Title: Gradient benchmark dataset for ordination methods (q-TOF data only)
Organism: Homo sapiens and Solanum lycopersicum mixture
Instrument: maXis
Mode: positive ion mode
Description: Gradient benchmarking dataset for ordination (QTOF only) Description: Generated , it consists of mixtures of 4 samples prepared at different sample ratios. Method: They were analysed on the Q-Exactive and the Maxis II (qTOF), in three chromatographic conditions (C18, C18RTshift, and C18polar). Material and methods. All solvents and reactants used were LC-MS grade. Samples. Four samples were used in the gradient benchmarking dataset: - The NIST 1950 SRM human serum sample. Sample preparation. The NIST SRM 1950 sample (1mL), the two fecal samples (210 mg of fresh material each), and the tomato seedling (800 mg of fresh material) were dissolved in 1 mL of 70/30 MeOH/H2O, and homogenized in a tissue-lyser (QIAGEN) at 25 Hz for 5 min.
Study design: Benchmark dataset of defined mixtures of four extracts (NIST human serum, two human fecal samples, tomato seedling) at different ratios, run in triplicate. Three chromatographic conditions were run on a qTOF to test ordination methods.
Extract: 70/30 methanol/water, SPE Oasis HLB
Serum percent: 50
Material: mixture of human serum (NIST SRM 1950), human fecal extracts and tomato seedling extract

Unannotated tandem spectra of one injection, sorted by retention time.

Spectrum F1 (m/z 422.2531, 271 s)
293.1899:5
181.1058:5
180.1032:32
168.1035:42
150.0918:5
131.0705:10
130.0662:100
108.0804:7

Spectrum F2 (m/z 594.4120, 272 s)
307.1591:22
306.1550:100
305.1422:10
304.1409:50
288.1445:12
246.1331:7
163.1533:5
161.1326:6
147.1205:7
144.1022:27
135.1189:12
121.1015:9
109.1040:9
107.0871:20
105.0694:6
95.0879:5
93.0686:8
84.0825:9

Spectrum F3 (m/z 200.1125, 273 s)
185.0860:6
184.0774:5
167.0723:6
155.0890:5
128.0609:4
109.0526:100
108.0447:19
107.0745:7
106.0660:16

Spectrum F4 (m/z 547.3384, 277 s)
423.2477:28
422.2437:100
256.1533:7
255.1501:36

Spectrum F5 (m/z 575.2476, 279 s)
575.2411:6
573.4239:5
490.0172:4
466.2029:5
458.1769:4
452.1677:9
451.1553:25
450.1554:100
339.2239:6
337.2231:5
331.0989:8
330.0981:72
330.0576:6
312.0903:5
167.0963:4
166.0843:4
147.0016:5
103.0438:5

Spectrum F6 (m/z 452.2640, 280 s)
449.2348:4
408.2968:5
325.1500:5
289.2131:5
193.0822:4
189.1702:6
169.1038:5
168.1046:6
161.0829:11
160.0766:100
159.1202:7
145.0539:10
133.1008:7
130.0654:9

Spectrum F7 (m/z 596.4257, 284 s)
470.2533:6
307.1597:18
306.1561:100
305.1427:8
304.1389:69
288.1509:9
246.1324:12
163.1484:5
163.1069:6
149.1348:10
147.1193:5
144.1029:28
137.1331:16
123.1170:6
121.1028:13
109.1039:8
95.0864:11
84.0836:8

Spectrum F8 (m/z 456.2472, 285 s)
304.2016:20
303.1986:100
285.1858:25
267.1796:8
257.1952:6
205.1180:6
201.1306:6
189.1260:9
187.1123:50
175.1131:10
165.0945:26
161.0990:34
159.0788:22
149.0970:30
147.0806:16
137.0994:6
125.0984:7
119.0866:7

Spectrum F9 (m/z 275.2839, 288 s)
257.2672:14
256.2626:100
231.2485:5
230.2492:27
220.2096:6
212.2134:4
173.0986:5
106.0875:43
102.0920:17
88.0760:9

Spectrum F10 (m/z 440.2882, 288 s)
365.4306:4
339.2215:10
257.2063:9
257.1213:4
203.1768:5
187.1415:4
185.0750:5
184.0749:100
165.0901:5
125.0008:9
105.0737:4
104.1087:17

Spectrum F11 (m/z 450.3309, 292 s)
415.3033:31
414.2982:100
340.2718:25
339.2671:96
321.2578:67
252.1616:20
215.1807:50
213.1640:22
201.1650:75
189.1647:23
187.1503:21
177.1288:29
175.1500:38
161.1327:30
159.1185:23
158.0821:33
147.1185:24
133.1024:24

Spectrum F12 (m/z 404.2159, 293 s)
401.3617:5
339.2244:4
337.2014:4
285.9524:4
243.2124:5
147.0652:6
129.0536:10
122.0676:4
121.0651:59
115.0803:5
111.0463:11
106.0748:9
105.0706:100
93.0700:28
91.0533:5
85.0299:7
83.0511:6

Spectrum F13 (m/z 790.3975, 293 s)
410.1605:11
409.1646:100
405.2057:5
388.1750:5
387.1797:41
267.1226:21
147.0666:10
129.0546:13
121.0656:28
106.0757:4
105.0706:48

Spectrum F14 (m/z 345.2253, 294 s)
286.1997:17
285.1985:100
284.2031:39
256.2625:11
240.2375:10
219.0791:27
216.0681:9
207.0788:8
206.0678:10
201.0669:16
187.0867:12
184.0764:18
173.0760:8
170.0591:22
161.0758:17
147.0577:24
146.0608:32
119.0874:12

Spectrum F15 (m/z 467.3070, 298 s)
437.2830:45
407.2713:49
389.2609:100
365.2687:83
341.2747:45
300.1457:45
295.1474:40
247.0986:34
211.1493:35
208.0578:44
199.1484:37
187.1460:44
185.1330:37
184.0736:88
145.1033:45
133.1057:48
133.0635:42
123.0432:49

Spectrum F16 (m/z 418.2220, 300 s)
302.1514:6
301.1563:47
295.1442:10
290.1591:10
289.1574:75
285.1242:8
273.1607:14
271.1443:6
261.1663:7
241.1291:5
230.1411:11
229.1348:40
159.1183:5
152.0693:10
145.1043:6
134.0655:5
131.0706:11
130.0670:100

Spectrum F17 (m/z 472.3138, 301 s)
454.2934:86
453.2558:33
423.1386:36
397.2676:100
361.1475:37
316.0801:32
245.1540:32
175.1482:46
175.0811:36
173.1057:44
169.0871:37
159.1214:33
149.1363:45
147.1150:47
126.1018:35
123.1159:43
123.0444:41
112.0341:40

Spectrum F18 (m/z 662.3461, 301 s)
602.0322:11
342.1897:31
341.1853:100
324.1799:13
323.1734:9
313.1710:4
312.1609:4
222.1328:4
220.1179:13
219.1084:7
203.1193:29
202.1037:5
191.1216:4
166.0836:4
162.0932:6
134.0839:4
122.0703:5
121.0658:45

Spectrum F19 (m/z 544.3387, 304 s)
491.2996:30
490.2964:90
338.2585:34
337.2509:100
319.2428:39
295.2413:13
276.1208:13
241.1944:15
236.0937:72
227.1822:15
227.1464:40
213.1692:20
209.1317:23
208.0639:13
199.1472:33
185.1357:18
159.1196:18
154.0529:17

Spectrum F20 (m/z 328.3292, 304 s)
263.9017:26
233.1250:16
188.1685:71
186.2232:100
184.1978:26
179.0406:17
175.0794:25
173.1304:20
163.0771:24
157.0693:29
155.0468:19
131.0555:20
130.0652:18
124.1160:18
123.0429:33
107.0885:17
107.0511:20
82.0392:18

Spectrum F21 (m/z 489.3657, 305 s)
425.3474:16
407.3355:42
219.1756:40
206.1653:18
205.1604:100
201.1656:65
190.1718:17
189.1650:65
187.1525:38
185.1323:21
177.1646:25
175.1477:17
163.1449:15
163.1142:16
161.1346:17
159.1180:20
147.1177:18
145.1000:15

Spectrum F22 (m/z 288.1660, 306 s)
159.1188:4
138.0926:34
136.0511:13
135.0451:100

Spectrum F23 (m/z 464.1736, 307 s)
386.1883:26
332.2614:47
297.1646:36
296.1534:37
282.1372:43
272.1570:12
271.1418:15
270.1418:100
270.1098:18
268.1245:22
258.1418:11
257.1397:12
256.1226:32
255.1188:33
254.1139:22
242.1104:15
201.0842:14
161.1359:17

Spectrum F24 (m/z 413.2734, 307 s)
398.3157:40
397.3119:100
397.2438:46
339.2238:71
335.1241:34
299.2132:50
285.1861:42
271.2336:55
271.1996:43
234.2280:44
201.1682:36
199.1536:53
185.1318:41
175.1482:35
145.1017:54
133.0994:34
119.0889:46
107.0867:39

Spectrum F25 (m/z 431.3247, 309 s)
413.3073:17
289.2170:27
281.2271:17
273.2226:13
272.2097:28
271.2068:100
255.2100:21
254.2010:16
253.1975:81
173.1350:14
171.1163:20
161.1343:11
159.1181:31
157.1022:13
147.1166:20
145.0992:17
133.0665:17
105.0721:13

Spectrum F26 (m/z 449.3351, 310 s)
413.3085:14
290.2204:15
289.2173:33
272.2111:15
271.2077:100
269.1855:10
254.2011:11
253.1971:31
251.1792:8
227.1824:9
197.1301:14
173.1313:20
169.1046:7
160.0753:32
159.1188:20
147.1187:19
145.1025:18
132.0842:7

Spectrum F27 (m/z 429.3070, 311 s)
413.3083:16
331.2246:7
255.2108:14
254.2092:8
213.1644:9
201.1625:7
199.1439:8
187.1462:9
183.1159:8
173.1356:10
161.1363:8
159.1177:8
149.1332:8
145.1018:15
135.0805:6
133.0660:100
107.0882:14
105.0722:7

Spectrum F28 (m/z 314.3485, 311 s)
187.2221:33
186.2220:100
175.1883:15
174.1843:49
156.1779:15
141.0663:14
139.1132:23
133.0648:15

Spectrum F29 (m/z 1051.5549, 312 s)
559.3635:10
434.3316:31
433.3315:99
416.3268:35
415.3214:100
397.3140:13
325.1172:41
295.1017:52
290.2217:13
289.2172:39
271.2070:31
259.0855:16
241.0706:13
163.0614:60
145.0512:52
133.0510:10
127.0393:18
115.0405:17

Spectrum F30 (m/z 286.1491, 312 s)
286.1451:5
202.0590:11
201.0559:100
173.0622:5
171.0449:22
143.0506:19
135.0457:25
115.0560:16
